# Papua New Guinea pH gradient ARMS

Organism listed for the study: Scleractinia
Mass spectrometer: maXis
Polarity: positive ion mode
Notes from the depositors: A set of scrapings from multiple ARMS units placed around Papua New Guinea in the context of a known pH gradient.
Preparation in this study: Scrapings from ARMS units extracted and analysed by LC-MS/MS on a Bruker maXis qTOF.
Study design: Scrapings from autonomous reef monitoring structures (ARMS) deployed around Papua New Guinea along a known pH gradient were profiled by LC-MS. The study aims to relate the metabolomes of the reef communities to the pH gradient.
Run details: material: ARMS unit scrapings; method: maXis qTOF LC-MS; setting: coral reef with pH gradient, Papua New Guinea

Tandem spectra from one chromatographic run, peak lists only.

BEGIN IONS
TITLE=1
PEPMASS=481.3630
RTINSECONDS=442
481.3660 100
191.1013 40
479.3488 37
397.3138 26
398.3102 25
313.2482 23
329.2412 22
347.2010 20
314.2547 18
339.2383 16
262.9294 14
109.1011 13
330.8345 13
331.2654 12
137.0582 12
192.1147 12
313.8069 11
381.0687 11
END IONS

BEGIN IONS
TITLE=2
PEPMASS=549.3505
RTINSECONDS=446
481.3630 100
482.3705 33
329.2502 24
323.1963 22
330.2424 21
324.2016 20
530.3823 16
335.1956 14
301.2038 14
483.3793 14
184.1166 13
411.8886 13
481.4734 13
479.3142 12
547.3365 12
98.0622 12
142.9350 11
229.1260 11
END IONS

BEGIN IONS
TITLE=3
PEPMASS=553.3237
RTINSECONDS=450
553.3300 100
97.0640 22
551.4243 17
443.1960 15
375.1516 14
551.8119 14
99.0404 13
213.1651 13
236.1175 13
486.2944 13
475.2586 12
533.3759 12
195.1300 12
257.1974 12
123.0355 12
205.1638 12
227.1305 12
402.8796 11
END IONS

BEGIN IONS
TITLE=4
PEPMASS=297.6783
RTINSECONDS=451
247.1519 100
238.1431 63
98.9745 57
265.1605 43
256.1578 40
209.0818 39
111.0784 35
227.1332 34
124.0307 29
149.0328 27
229.1314 25
158.9646 24
214.1685 23
240.1458 23
149.1310 23
174.1345 22
187.0883 22
239.1291 22
END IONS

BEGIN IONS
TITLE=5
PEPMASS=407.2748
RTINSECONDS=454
407.2761 100
295.1487 41
149.0237 33
252.1602 20
171.0002 17
173.1304 17
196.1209 16
261.0095 14
281.1678 14
149.1034 14
293.2112 14
296.1536 14
381.1540 14
224.0248 13
281.1766 13
129.9919 12
282.1868 12
405.2838 12
END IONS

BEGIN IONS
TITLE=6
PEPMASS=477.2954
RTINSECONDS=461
477.2971 100
475.3170 24
220.9381 19
317.1835 18
410.2884 16
327.2339 16
191.1040 16
411.2459 15
312.2407 15
328.2196 15
255.0799 14
158.9676 14
347.1918 13
447.2914 12
332.1324 12
189.0869 12
365.1780 12
462.3499 12
END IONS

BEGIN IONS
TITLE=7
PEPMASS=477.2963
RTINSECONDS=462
361.2028 100
477.2899 77
120.0823 53
464.1484 52
333.2719 52
191.1145 48
341.2614 48
226.9448 47
423.2278 45
293.1026 44
311.2344 43
373.1772 43
215.1078 43
131.0790 42
458.3355 42
107.9692 39
327.2305 39
393.8197 38
END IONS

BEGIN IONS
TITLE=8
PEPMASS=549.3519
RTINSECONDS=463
481.3662 100
482.3717 58
349.2095 32
483.3769 17
532.3879 14
377.2906 13
99.0484 12
528.2868 11
480.1788 11
423.2237 11
173.0756 11
255.1209 11
411.1914 11
258.9946 10
347.1982 10
467.1718 10
518.3256 10
136.9558 10
END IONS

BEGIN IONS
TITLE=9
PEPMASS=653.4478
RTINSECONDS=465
349.2107 100
350.2129 12
285.1767 11
650.9372 10
210.1134 10
349.2855 9
351.2288 9
119.0854 8
227.9830 8
174.1137 8
537.2942 8
360.1892 8
194.9297 7
180.8906 7
412.2124 7
650.4397 7
244.9687 7
347.2279 7
END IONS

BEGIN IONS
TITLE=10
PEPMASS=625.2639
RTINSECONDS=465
625.2634 100
565.2375 40
538.2578 32
607.2503 29
539.2598 26
566.2547 23
549.3140 22
321.1149 22
564.3469 20
175.1473 19
581.2780 19
608.2567 19
540.2495 18
351.2372 18
165.1282 17
226.9492 17
535.2571 17
570.2375 17
END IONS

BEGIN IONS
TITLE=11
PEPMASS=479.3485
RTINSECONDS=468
479.3504 100
327.2276 60
328.2322 10
191.1023 9
461.3397 5
311.2376 5
329.2377 4
462.3408 4
256.1716 3
175.1093 3
312.2357 3
465.3710 3
463.3434 2
244.1769 2
477.3208 2
END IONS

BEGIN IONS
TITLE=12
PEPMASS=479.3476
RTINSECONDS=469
479.3492 100
327.2308 39
328.2325 22
329.2323 16
461.3317 10
175.1107 10
313.2610 9
231.1706 8
180.1448 8
257.1475 7
187.1054 7
107.9630 7
96.9209 7
267.8512 7
306.2592 7
272.2040 7
477.3366 7
189.0921 6
END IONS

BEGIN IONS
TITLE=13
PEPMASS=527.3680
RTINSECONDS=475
527.3718 100
334.9928 5
325.2121 5
213.0957 5
177.1180 5
287.1536 4
456.3397 4
177.1631 4
137.0584 4
194.9358 4
326.2573 4
347.1249 4
200.9505 4
300.1982 4
303.1924 4
524.3332 3
214.2448 3
361.2295 3
END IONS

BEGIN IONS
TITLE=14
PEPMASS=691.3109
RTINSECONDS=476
691.3123 100
200.9581 12
226.9492 10
689.3935 10
352.9029 8
560.3674 8
414.8635 7
597.0453 7
689.5032 7
258.1590 7
473.2735 7
288.9230 7
173.0126 7
367.2262 7
476.3699 7
307.1860 7
477.3414 7
625.4089 6
END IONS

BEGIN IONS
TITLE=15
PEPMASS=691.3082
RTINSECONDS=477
691.3098 100
226.9438 18
314.1832 14
376.3116 14
486.8766 12
174.9335 12
373.1986 12
336.9281 12
391.2275 12
547.3964 12
158.9662 11
330.9166 11
281.1338 11
306.1360 11
673.2928 11
285.0314 10
689.3775 10
348.8718 10
END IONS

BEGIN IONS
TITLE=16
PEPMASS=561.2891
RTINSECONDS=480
559.4171 100
481.3675 57
482.3702 49
147.1179 43
281.2273 42
424.3583 30
255.2201 27
308.8603 23
559.2836 22
220.9424 22
428.2428 22
233.1909 21
109.0974 21
135.1206 20
215.1814 20
483.3820 20
406.3439 19
125.0908 19
END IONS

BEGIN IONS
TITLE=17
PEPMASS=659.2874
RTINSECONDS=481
659.2913 100
599.4377 11
546.8463 11
540.2437 10
137.0564 10
457.1488 10
175.9602 10
434.9034 9
591.2023 9
453.8739 9
350.2100 9
553.2876 9
505.3420 9
597.3405 9
393.2917 8
90.9807 8
525.2278 8
529.2401 8
END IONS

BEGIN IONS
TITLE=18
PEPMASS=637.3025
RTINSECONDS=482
581.2472 100
637.3073 34
525.1771 31
582.2513 25
552.2703 18
393.0859 17
337.0225 13
553.2823 8
583.2533 7
526.1873 7
607.2589 5
527.1771 4
550.2598 4
469.1230 3
226.9493 3
551.7518 3
239.0439 3
END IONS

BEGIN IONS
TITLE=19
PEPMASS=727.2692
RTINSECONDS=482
659.2888 100
660.2916 31
661.2903 14
677.2884 8
411.7324 7
217.0709 7
338.1875 7
611.5860 6
217.1119 6
487.2039 6
666.3887 6
408.8863 5
468.8725 5
375.2195 5
691.0728 5
659.4204 5
637.3915 5
610.1251 5
END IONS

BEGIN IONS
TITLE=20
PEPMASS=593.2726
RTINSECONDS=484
593.2795 100
591.3678 9
533.2520 8
226.9566 7
367.0823 5
203.0550 5
565.2990 5
293.1240 5
547.2748 5
534.3254 4
133.1036 4
209.0858 4
389.8893 4
391.1871 4
227.9570 4
158.9730 4
302.2161 4
565.2280 4
END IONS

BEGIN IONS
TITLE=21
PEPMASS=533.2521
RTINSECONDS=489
533.2540 100
515.2443 82
516.2465 35
531.3804 18
497.3272 15
518.2298 14
516.3024 14
104.1021 13
137.0533 13
505.2566 13
262.9232 12
331.2104 12
207.1551 11
531.3361 11
518.3241 11
489.1899 10
476.2387 10
513.2454 10
END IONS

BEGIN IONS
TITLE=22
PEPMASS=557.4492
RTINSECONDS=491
301.2090 100
302.2112 14
200.9512 12
173.0725 6
182.1157 6
497.2874 5
99.8797 5
142.9389 5
104.1102 5
304.2174 5
295.1976 5
158.9645 4
304.0924 4
517.1876 4
473.3594 4
301.2636 4
446.2927 4
501.3298 4
END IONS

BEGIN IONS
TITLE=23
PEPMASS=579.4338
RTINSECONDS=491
301.2082 100
577.3967 28
302.2173 23
462.9003 17
325.2146 16
365.1919 15
577.3497 15
577.2062 15
240.2382 14
197.0833 14
352.1214 14
437.1784 14
412.1877 14
577.4296 14
151.1441 13
152.0409 13
174.0006 13
239.9668 13
END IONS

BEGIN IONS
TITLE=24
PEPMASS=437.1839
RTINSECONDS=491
301.2157 100
251.0108 32
175.1497 31
435.2788 28
161.1323 27
435.3079 26
187.1046 25
201.9917 24
187.1427 24
159.9698 22
158.9670 21
183.0596 20
331.2178 20
266.0621 19
371.2295 17
141.0474 16
345.1687 16
315.1617 14
END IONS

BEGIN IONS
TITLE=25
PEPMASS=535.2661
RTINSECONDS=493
533.2595 100
435.2640 32
517.2803 31
462.2388 31
516.2527 31
220.9382 28
286.9414 28
262.9182 27
507.2801 27
508.2805 27
264.9153 25
519.2511 25
177.1102 24
294.1671 24
419.2255 24
487.2484 24
265.9658 23
403.2602 23
END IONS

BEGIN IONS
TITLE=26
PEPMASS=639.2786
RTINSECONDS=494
565.2498 100
639.2866 84
580.2767 53
566.2560 37
581.2596 29
377.2378 20
374.8951 19
607.2530 19
167.1427 17
226.9464 17
200.9600 16
563.3231 16
209.0715 16
432.9967 16
616.7817 16
609.2736 15
631.3585 15
355.2601 15
END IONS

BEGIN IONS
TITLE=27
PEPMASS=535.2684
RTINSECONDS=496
535.2704 100
533.3580 17
532.3484 14
507.2821 14
508.2748 12
226.9472 11
129.9901 10
447.2196 10
493.2500 10
459.2124 10
144.0777 9
513.6206 9
461.3622 8
153.0494 8
509.2781 8
265.9594 8
307.2532 8
372.8896 8
END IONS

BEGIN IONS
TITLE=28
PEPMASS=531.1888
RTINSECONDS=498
327.2291 100
328.2303 65
158.9659 31
108.0811 22
463.1550 21
249.1425 20
496.3447 20
327.2866 19
528.3151 19
483.3707 18
529.4144 18
200.9446 18
516.2398 17
162.9393 17
173.0550 17
375.3339 17
365.9355 17
449.3101 16
END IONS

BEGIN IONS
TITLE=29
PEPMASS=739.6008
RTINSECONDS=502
381.2958 100
382.3038 30
243.9351 14
470.9327 13
226.9465 13
158.9581 12
323.1895 12
380.2870 11
573.2628 11
650.8747 11
475.1964 11
171.0752 11
295.1493 10
455.3221 10
235.1263 10
498.9479 10
385.2319 9
534.8639 9
END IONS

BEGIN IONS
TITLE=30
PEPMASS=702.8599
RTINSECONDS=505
226.9504 100
158.9628 51
362.9459 27
362.9219 26
699.9695 21
373.1467 20
385.2338 18
351.2008 18
200.9472 18
140.1417 17
463.1888 17
377.2484 17
544.2979 16
685.4136 16
682.7953 16
301.2025 15
499.1548 14
430.8365 14
END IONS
